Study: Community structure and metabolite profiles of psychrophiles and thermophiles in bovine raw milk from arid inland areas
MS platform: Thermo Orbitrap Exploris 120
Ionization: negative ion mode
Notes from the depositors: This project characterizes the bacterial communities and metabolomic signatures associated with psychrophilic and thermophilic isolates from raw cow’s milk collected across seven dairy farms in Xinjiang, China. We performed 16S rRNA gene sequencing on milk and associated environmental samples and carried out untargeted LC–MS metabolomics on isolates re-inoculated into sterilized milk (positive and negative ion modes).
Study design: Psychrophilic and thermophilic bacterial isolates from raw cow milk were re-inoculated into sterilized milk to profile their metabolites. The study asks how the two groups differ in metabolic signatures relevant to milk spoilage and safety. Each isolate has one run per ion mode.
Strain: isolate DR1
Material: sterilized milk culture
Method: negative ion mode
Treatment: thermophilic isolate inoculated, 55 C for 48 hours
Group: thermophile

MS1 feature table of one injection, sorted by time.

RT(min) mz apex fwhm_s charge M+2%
5.35 319.0491 8.1e4 3 1 -
5.35 536.9880 5.5e4 26 1 -
5.35 397.0267 4.5e4 2 - -
5.35 475.0367 4.2e4 11 1 -
5.35 476.2795 3.1e4 2 - -
5.35 181.0148 3.0e4 8 - -
5.35 218.8530 2.8e4 9 - -
5.35 115.0041 2.3e4 24 - -
5.35 369.2655 1.7e4 2 - -
5.36 177.9037 6.1e4 61 - -
5.36 112.9555 3.8e4 58 - -
5.36 370.1614 2.1e4 3 - -
5.36 255.9688 2.1e4 8 - -
5.36 318.0528 2.0e4 2 - -
5.36 527.1144 1.9e4 4 - -
5.36 263.1660 1.9e4 7 - -
5.36 144.9163 1.8e4 6 - -
5.36 130.0513 1.5e4 2 - -
5.36 114.9345 1.5e5 20 - -
5.36 166.0515 9.0e4 3 - -
5.36 473.0394 8.0e4 17 - -
5.36 594.9654 7.2e4 2 - -
5.36 291.1986 3.5e4 6 - -
5.36 253.0938 2.1e4 13 - -
5.36 381.3386 1.7e4 5 - -
5.36 642.0946 1.5e4 6 - -
5.37 169.0148 1.5e5 76 - -
5.37 269.0286 4.8e4 22 - -
5.37 393.2687 2.5e4 9 - -
5.37 600.0454 2.1e4 17 - -
5.37 331.2684 1.9e4 2 - -
5.37 155.0104 1.6e4 14 - -
5.37 381.1751 1.8e4 6 - -
5.37 442.2406 1.7e4 2 - -
5.37 387.9706 1.6e4 5 - -
5.38 849.1906 5.2e4 3 1 -
5.38 275.1694 2.6e4 4 - -
5.38 112.0521 2.2e4 30 - -
5.38 481.2590 1.9e4 2 - -
5.38 461.0092 2.7e4 11 - -
